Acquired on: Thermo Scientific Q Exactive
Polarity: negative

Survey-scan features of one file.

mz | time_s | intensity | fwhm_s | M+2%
278.606 | 240 | 1.1e5 | 25 | -
248.080 | 241 | 1.3e5 | 8 | -
268.930 | 241 | 1.8e5 | 18 | -
157.999 | 241 | 1.1e5 | 5 | -
135.045 | 243 | 4.4e5 | 84 | -
241.217 | 243 | 1.4e5 | 15 | -
270.928 | 244 | 1.9e5 | 18 | -
208.986 | 245 | 2.0e5 | 24 | -
227.201 | 245 | 3.7e5 | 12 | -
447.134 | 246 | 1.9e5 | 10 | -
221.104 | 247 | 1.3e5 | 43 | -
330.156 | 248 | 1.6e5 | 11 | -
236.105 | 249 | 2.8e5 | 10 | -
295.609 | 249 | 4.3e5 | 18 | -
331.149 | 249 | 2.9e5 | 11 | -
221.154 | 249 | 2.1e5 | 11 | -
190.007 | 249 | 1.4e5 | 21 | -
160.040 | 249 | 1.4e5 | 38 | -
161.009 | 250 | 7.5e5 | 22 | -
199.170 | 251 | 4.7e5 | 15 | -
159.030 | 251 | 2.7e5 | 17 | 8
296.111 | 252 | 1.2e5 | 19 | -
531.299 | 252 | 1.3e5 | 17 | -
242.122 | 253 | 1.6e5 | 9 | -
225.994 | 254 | 1.9e5 | 12 | -
244.137 | 254 | 1.5e5 | 7 | -
223.997 | 254 | 5.4e5 | 12 | -
190.014 | 254 | 2.7e5 | 18 | -
264.008 | 254 | 2.2e5 | 20 | -
106.041 | 254 | 1.6e5 | 11 | -
235.181 | 254 | 1.5e5 | 8 | -
172.040 | 255 | 5.7e5 | 11 | -
171.139 | 255 | 4.9e5 | 14 | -
155.108 | 255 | 1.8e5 | 7 | -
179.035 | 257 | 3.8e5 | 8 | -
177.040 | 257 | 3.2e5 | 10 | -
417.231 | 257 | 2.0e5 | 7 | -
287.612 | 257 | 1.8e5 | 19 | -
107.050 | 257 | 1.5e5 | 9 | -
200.050 | 258 | 1.4e5 | 8 | -
145.040 | 258 | 1.2e5 | 14 | -
167.035 | 258 | 1.2e5 | 11 | -
271.228 | 258 | 1.1e5 | 5 | -
333.091 | 258 | 5.3e5 | 6 | -
202.091 | 258 | 4.6e5 | 7 | -
192.049 | 258 | 3.1e5 | 7 | -
554.316 | 258 | 1.6e5 | 7 | -
163.076 | 258 | 1.2e5 | 8 | -
417.168 | 258 | 1.1e5 | 7 | -
149.060 | 258 | 1.1e5 | 8 | -
507.272 | 259 | 2.6e5 | 6 | -
369.068 | 259 | 1.5e5 | 6 | 37
233.002 | 259 | 1.2e5 | 10 | -
531.272 | 259 | 1.2e5 | 6 | -
509.289 | 259 | 1.1e5 | 6 | -
429.337 | 259 | 1.2e5 | 4 | -
148.040 | 259 | 4.3e5 | 126 | -
381.192 | 259 | 2.6e5 | 7 | -
265.075 | 260 | 7.8e5 | 6 | 4
267.090 | 260 | 5.0e5 | 6 | 5
129.092 | 260 | 4.5e5 | 9 | -
358.296 | 260 | 2.4e5 | 4 | -
345.087 | 260 | 1.1e5 | 14 | -
255.052 | 260 | 3.3e5 | 5 | -
788.523 | 260 | 1.1e5 | 3 | -
738.507 | 260 | 6.4e5 | 3 | 14
764.522 | 260 | 4.3e5 | 4 | -
334.252 | 260 | 3.6e5 | 4 | 33
766.538 | 260 | 3.3e5 | 4 | 14
215.015 | 260 | 2.0e5 | 9 | -
790.538 | 260 | 1.4e5 | 4 | -
736.492 | 260 | 1.3e5 | 3 | -
467.155 | 260 | 1.1e5 | 8 | -
888.530 | 261 | 1.1e5 | 3 | 50
171.102 | 261 | 1.2e5 | 21 | -
868.561 | 262 | 2.7e5 | 6 | 36
888.575 | 262 | 2.4e5 | 5 | -
183.066 | 262 | 1.4e5 | 21 | -
864.531 | 262 | 3.0e5 | 4 | -
893.609 | 262 | 1.5e5 | 6 | -
261.034 | 262 | 1.4e5 | 4 | -
112.985 | 262 | 1.3e5 | 102 | -
866.542 | 262 | 1.3e5 | 6 | -
426.185 | 262 | 1.3e5 | 5 | -
159.056 | 262 | 1.1e5 | 5 | -
868.606 | 263 | 8.1e5 | 7 | 14
844.563 | 263 | 8.0e5 | 7 | 39
892.606 | 263 | 2.5e5 | 7 | -
843.536 | 263 | 1.9e5 | 4 | -
147.066 | 263 | 4.1e5 | 8 | -
251.037 | 264 | 1.4e5 | 6 | -
171.056 | 264 | 1.3e5 | 13 | -
96.970 | 264 | 2.1e5 | 37 | -
815.519 | 265 | 1.0e5 | 7 | -
277.122 | 265 | 1.4e5 | 7 | -
313.099 | 266 | 3.7e5 | 7 | 36
814.515 | 266 | 2.3e5 | 7 | -
838.559 | 266 | 2.1e5 | 7 | -
86.025 | 266 | 1.6e5 | 178 | -
842.585 | 267 | 3.7e5 | 7 | -
219.175 | 267 | 1.4e5 | 138 | -
121.040 | 269 | 3.5e5 | 16 | -
814.559 | 269 | 1.3e5 | 7 | -
795.530 | 269 | 2.5e5 | 8 | -
820.564 | 269 | 1.6e5 | 9 | -
790.515 | 269 | 1.4e5 | 7 | -
844.606 | 270 | 1.6e5 | 9 | -
255.985 | 273 | 1.1e5 | 26 | -
141.017 | 279 | 5.5e5 | 65 | -
127.076 | 283 | 6.9e5 | 15 | -
105.989 | 288 | 1.3e5 | 121 | -
118.001 | 293 | 2.3e5 | 192 | -
224.007 | 305 | 2.4e5 | 161 | -
222.010 | 305 | 2.0e5 | 162 | -
332.059 | 305 | 1.9e5 | 42 | -
116.004 | 314 | 3.2e5 | 204 | -
169.007 | 320 | 1.8e5 | 175 | -
226.004 | 320 | 1.2e5 | 131 | -
296.111 | 330 | 1.0e5 | 64 | -
295.609 | 337 | 3.1e5 | 62 | -
171.004 | 349 | 1.6e5 | 172 | -
330.919 | 357 | 1.1e5 | 131 | -
153.981 | 373 | 1.8e5 | 62 | -
551.327 | 385 | 1.1e5 | 5 | -
206.040 | 396 | 4.2e5 | 77 | -
205.046 | 398 | 1.1e5 | 64 | -
166.051 | 398 | 4.8e5 | 84 | -
122.061 | 399 | 2.0e5 | 73 | -
144.035 | 399 | 1.1e5 | 167 | -
169.070 | 404 | 4.9e5 | 79 | -
138.056 | 404 | 2.9e5 | 78 | -
236.105 | 418 | 2.7e5 | 16 | -
221.154 | 418 | 1.9e5 | 17 | -
294.179 | 420 | 6.0e5 | 16 | -
658.665 | 421 | 1.0e5 | 9 | -
149.024 | 421 | 1.1e5 | 24 | -
640.997 | 422 | 1.1e5 | 11 | -
783.671 | 422 | 1.2e5 | 15 | -
839.004 | 422 | 1.1e5 | 24 | -
785.002 | 423 | 1.2e5 | 31 | -
515.326 | 424 | 1.4e5 | 13 | -
479.990 | 424 | 1.2e5 | 7 | -
481.322 | 424 | 1.2e5 | 29 | -
838.504 | 424 | 1.1e5 | 5 | -
429.651 | 424 | 1.0e5 | 27 | -
183.060 | 425 | 1.3e5 | 61 | -
837.006 | 426 | 1.3e5 | 44 | -
118.041 | 426 | 1.2e5 | 58 | -
265.075 | 429 | 1.7e5 | 10 | -
254.623 | 429 | 1.2e5 | 4 | -
294.619 | 430 | 1.1e5 | 3 | -
286.604 | 430 | 5.0e5 | 4 | -
348.177 | 430 | 2.2e5 | 4 | -
341.671 | 430 | 1.6e5 | 3 | -
642.330 | 430 | 1.2e5 | 2 | -
201.055 | 430 | 1.1e5 | 9 | -
461.249 | 430 | 7.8e5 | 3 | -
83.025 | 430 | 2.7e5 | 12 | -
335.152 | 430 | 1.9e5 | 4 | -
243.046 | 430 | 1.6e5 | 10 | -
887.556 | 430 | 1.6e5 | 4 | -
200.050 | 430 | 1.5e5 | 8 | -
289.617 | 430 | 1.2e5 | 4 | -
263.130 | 430 | 1.2e5 | 4 | -
328.162 | 431 | 5.8e5 | 3 | -
122.976 | 431 | 5.5e5 | 12 | -
294.601 | 431 | 2.7e5 | 4 | -
241.030 | 431 | 2.5e5 | 7 | -
267.090 | 431 | 1.3e5 | 9 | -
136.051 | 431 | 1.2e5 | 59 | -
343.651 | 431 | 1.2e5 | 3 | -
363.166 | 431 | 1.0e5 | 2 | -
337.167 | 431 | 1.0e5 | 5 | -
341.170 | 431 | 3.7e5 | 4 | -
117.019 | 431 | 3.3e5 | 4 | -
604.318 | 431 | 3.3e5 | 4 | 36
270.618 | 431 | 2.6e5 | 3 | -
142.998 | 431 | 2.3e5 | 7 | -
592.225 | 431 | 1.3e5 | 4 | -
303.606 | 431 | 1.2e5 | 2 | -
462.232 | 431 | 1.2e5 | 3 | -
356.156 | 431 | 1.1e5 | 4 | -
464.247 | 431 | 1.1e5 | 3 | -
438.232 | 431 | 1.1e5 | 2 | -
447.318 | 431 | 1.1e5 | 4 | -
508.340 | 431 | 8.8e5 | 4 | -
885.549 | 431 | 8.7e5 | 4 | -
410.200 | 431 | 8.0e5 | 3 | -
336.159 | 431 | 5.8e5 | 4 | -
643.288 | 431 | 4.7e5 | 4 | -
923.504 | 431 | 3.4e5 | 4 | -
218.034 | 431 | 3.2e5 | 26 | -
626.347 | 431 | 2.8e5 | 3 | -
314.081 | 431 | 2.7e5 | 3 | -
514.661 | 431 | 2.4e5 | 6 | -
467.155 | 431 | 2.3e5 | 4 | -
490.264 | 431 | 2.2e5 | 3 | -
460.216 | 431 | 2.2e5 | 2 | -
488.246 | 431 | 2.1e5 | 3 | -
446.201 | 431 | 2.0e5 | 3 | -
189.004 | 431 | 2.0e5 | 4 | -
498.262 | 431 | 1.9e5 | 3 | -
645.303 | 431 | 1.9e5 | 4 | -
161.009 | 431 | 1.8e5 | 3 | -
697.357 | 431 | 1.7e5 | 4 | -
811.531 | 431 | 1.6e5 | 4 | -
448.216 | 431 | 1.6e5 | 2 | -
883.532 | 431 | 1.5e5 | 3 | -
333.192 | 431 | 1.3e5 | 2 | -
242.176 | 431 | 1.3e5 | 2 | -
581.320 | 431 | 1.2e5 | 4 | -
951.542 | 431 | 1.2e5 | 5 | -
226.012 | 431 | 1.1e5 | 5 | -
252.054 | 431 | 1.1e5 | 4 | -
437.267 | 431 | 1.1e5 | 5 | -
506.324 | 431 | 1.1e5 | 3 | -
620.336 | 431 | 1.0e5 | 2 | -
544.317 | 432 | 6.7e5 | 4 | 34
476.278 | 432 | 5.5e5 | 5 | -
317.160 | 432 | 4.0e5 | 3 | -
857.518 | 432 | 3.7e5 | 4 | 25
343.149 | 432 | 3.6e5 | 3 | -
260.104 | 432 | 3.0e5 | 4 | -
597.305 | 432 | 2.7e5 | 4 | -
319.176 | 432 | 2.7e5 | 5 | -
544.267 | 432 | 2.7e5 | 3 | -
208.986 | 432 | 2.7e5 | 12 | -
580.361 | 432 | 2.3e5 | 4 | -
329.170 | 432 | 2.2e5 | 4 | -
466.294 | 432 | 2.1e5 | 4 | -
327.154 | 432 | 2.1e5 | 3 | -
504.309 | 432 | 2.0e5 | 4 | -
457.236 | 432 | 1.9e5 | 4 | -
349.167 | 432 | 1.7e5 | 2 | -
206.082 | 432 | 1.7e5 | 5 | -
398.104 | 432 | 1.7e5 | 4 | -
327.181 | 432 | 1.7e5 | 3 | -
412.217 | 432 | 1.6e5 | 3 | -
144.045 | 432 | 1.5e5 | 4 | -
949.527 | 432 | 1.3e5 | 3 | -
171.056 | 432 | 1.3e5 | 4 | -
478.227 | 432 | 1.3e5 | 3 | -
933.533 | 432 | 1.3e5 | 4 | -
782.497 | 432 | 1.2e5 | 4 | -
925.516 | 432 | 1.1e5 | 4 | -
198.034 | 432 | 1.1e5 | 4 | -
192.066 | 432 | 7.7e5 | 5 | -
305.160 | 432 | 5.3e5 | 5 | -
478.294 | 432 | 5.3e5 | 4 | -
528.309 | 432 | 3.2e5 | 4 | -
834.528 | 432 | 2.2e5 | 4 | -
572.348 | 432 | 2.2e5 | 4 | -
435.252 | 432 | 1.7e5 | 5 | -
331.176 | 432 | 1.6e5 | 4 | -
140.986 | 432 | 1.4e5 | 8 | -
528.285 | 432 | 1.4e5 | 4 | -
408.185 | 432 | 1.4e5 | 4 | -
481.236 | 432 | 1.3e5 | 3 | -
594.242 | 432 | 1.3e5 | 4 | -
329.086 | 432 | 1.3e5 | 3 | -
209.045 | 432 | 1.2e5 | 5 | -
220.031 | 432 | 1.1e5 | 17 | -
228.993 | 432 | 1.1e5 | 9 | -
297.118 | 432 | 7.5e5 | 4 | -
433.235 | 432 | 3.4e5 | 4 | -
568.267 | 432 | 3.4e5 | 4 | -
810.528 | 432 | 3.1e5 | 5 | -
409.236 | 432 | 2.5e5 | 4 | -
576.286 | 432 | 2.2e5 | 4 | -
496.268 | 432 | 1.9e5 | 4 | -
297.614 | 432 | 1.9e5 | 3 | -
806.498 | 432 | 1.7e5 | 5 | -
339.145 | 432 | 1.5e5 | 4 | -
224.165 | 432 | 1.5e5 | 11 | -
542.243 | 432 | 1.4e5 | 4 | -
622.307 | 432 | 1.2e5 | 4 | -
315.145 | 432 | 1.2e5 | 3 | -
558.763 | 432 | 1.2e5 | 3 | -
436.245 | 432 | 1.0e5 | 4 | -
531.284 | 432 | 2.5e5 | 3 | -
513.917 | 432 | 1.8e5 | 3 | -
454.284 | 432 | 1.5e5 | 4 | -
271.041 | 432 | 1.4e5 | 6 | -
226.996 | 433 | 3.3e5 | 8 | -
134.894 | 433 | 1.7e5 | 7 | -
365.246 | 433 | 1.4e5 | 5 | -
595.289 | 433 | 5.9e5 | 5 | -
496.247 | 433 | 1.4e5 | 4 | -
100.004 | 433 | 4.3e5 | 8 | -
96.970 | 433 | 1.3e5 | 17 | -
208.934 | 434 | 2.6e5 | 11 | -
571.288 | 434 | 2.3e5 | 4 | -
462.286 | 434 | 1.6e5 | 5 | -
571.991 | 434 | 1.0e5 | 15 | -
285.126 | 434 | 2.9e5 | 6 | -
147.066 | 434 | 1.1e5 | 6 | -
162.839 | 435 | 4.9e5 | 1 | -
160.842 | 435 | 4.9e5 | 1 | -
621.999 | 436 | 2.1e5 | 19 | -
245.093 | 437 | 1.3e5 | 8 | -
622.997 | 439 | 1.5e5 | 4 | -
625.993 | 439 | 1.3e5 | 13 | -
663.291 | 439 | 1.1e5 | 6 | -
330.134 | 439 | 1.1e5 | 6 | -
231.077 | 440 | 2.2e5 | 11 | -
70.926 | 440 | 1.0e5 | 12 | -
661.276 | 440 | 3.2e5 | 7 | -
530.279 | 441 | 6.4e5 | 7 | -
766.668 | 441 | 1.6e5 | 2 | -
622.664 | 441 | 1.0e5 | 10 | -
140.922 | 441 | 1.1e5 | 15 | -
142.917 | 441 | 1.1e5 | 15 | -
594.241 | 442 | 1.3e5 | 6 | -
483.319 | 443 | 1.4e5 | 10 | -
606.993 | 443 | 1.3e5 | 21 | -
178.051 | 445 | 2.0e5 | 6 | -
675.668 | 445 | 1.2e5 | 7 | -
783.671 | 445 | 2.3e5 | 7 | -
676.999 | 446 | 2.0e5 | 21 | -
834.676 | 446 | 1.1e5 | 33 | -
839.004 | 446 | 2.5e5 | 38 | -
141.030 | 447 | 1.1e5 | 3 | -
143.029 | 447 | 1.0e5 | 3 | -
70.965 | 447 | 1.0e5 | 3 | -
678.329 | 447 | 1.3e5 | 3 | -
839.336 | 448 | 2.3e5 | 30 | -
696.331 | 448 | 1.4e5 | 2 | -
172.098 | 448 | 1.8e5 | 7 | -
498.263 | 450 | 5.3e5 | 6 | -
528.263 | 450 | 3.0e5 | 6 | -
676.333 | 450 | 1.8e5 | 11 | -
140.921 | 450 | 1.3e5 | 2 | -
142.917 | 450 | 1.2e5 | 2 | -
70.926 | 450 | 1.2e5 | 2 | -
943.012 | 450 | 1.1e5 | 13 | -
263.628 | 450 | 1.9e5 | 8 | -
462.286 | 450 | 1.8e5 | 6 | -
500.260 | 451 | 1.4e5 | 7 | -
502.318 | 451 | 1.3e5 | 29 | -
70.965 | 451 | 1.2e5 | 4 | -
143.027 | 451 | 1.2e5 | 4 | -
927.674 | 451 | 1.2e5 | 21 | -
141.029 | 451 | 1.2e5 | 4 | -
841.000 | 451 | 1.1e5 | 31 | -
498.990 | 451 | 8.7e5 | 37 | -
517.323 | 451 | 3.7e5 | 35 | -
443.990 | 451 | 2.8e5 | 28 | -
781.674 | 451 | 1.3e5 | 24 | -
639.666 | 451 | 1.3e5 | 11 | -
678.996 | 451 | 1.1e5 | 18 | -
731.000 | 451 | 1.1e5 | 37 | -
465.305 | 452 | 2.7e5 | 7 | -
495.662 | 452 | 1.0e5 | 19 | -
160.842 | 452 | 2.2e5 | 3 | -
162.839 | 452 | 2.0e5 | 3 | -
178.949 | 452 | 1.8e5 | 39 | -
158.082 | 452 | 1.7e5 | 20 | -
569.994 | 452 | 1.3e5 | 42 | -
390.987 | 452 | 1.1e5 | 30 | -
500.278 | 453 | 6.5e5 | 6 | 28
551.993 | 453 | 3.5e5 | 36 | -
492.486 | 453 | 2.9e5 | 38 | -
659.331 | 453 | 2.4e5 | 19 | -
694.999 | 453 | 1.4e5 | 33 | -
786.333 | 453 | 1.4e5 | 16 | -
499.989 | 453 | 1.1e5 | 6 | -
385.481 | 453 | 3.7e5 | 40 | -
597.494 | 453 | 1.7e5 | 40 | -
766.003 | 453 | 1.6e5 | 8 | -
142.918 | 453 | 1.2e5 | 7 | -
840.667 | 453 | 1.2e5 | 22 | -
658.665 | 454 | 1.9e5 | 11 | -
360.977 | 454 | 1.4e5 | 40 | -
243.062 | 454 | 1.4e5 | 29 | -
786.000 | 454 | 1.0e5 | 21 | -
392.318 | 454 | 1.3e5 | 23 | -
499.323 | 454 | 1.3e5 | 34 | -
694.334 | 454 | 1.1e5 | 23 | -
246.991 | 455 | 1.2e5 | 7 | -
604.330 | 455 | 1.2e5 | 10 | -
194.976 | 455 | 1.1e5 | 39 | -
946.008 | 455 | 1.5e5 | 20 | -
137.986 | 456 | 1.9e5 | 27 | -
839.502 | 456 | 1.2e5 | 6 | -
490.489 | 456 | 6.4e5 | 41 | -
696.664 | 456 | 4.5e5 | 34 | -
480.657 | 456 | 3.2e5 | 26 | -
380.489 | 456 | 3.0e5 | 36 | -
519.986 | 456 | 2.5e5 | 20 | -
464.320 | 456 | 2.3e5 | 7 | -
542.493 | 456 | 1.9e5 | 40 | -
596.495 | 456 | 1.8e5 | 42 | -
541.495 | 456 | 1.3e5 | 41 | -
835.009 | 456 | 1.3e5 | 29 | -
140.922 | 456 | 1.2e5 | 7 | -
87.946 | 456 | 1.0e5 | 7 | -
458.995 | 456 | 1.7e5 | 42 | -
785.668 | 456 | 1.7e5 | 9 | -
764.672 | 456 | 1.3e5 | 10 | -
729.336 | 456 | 1.3e5 | 23 | -
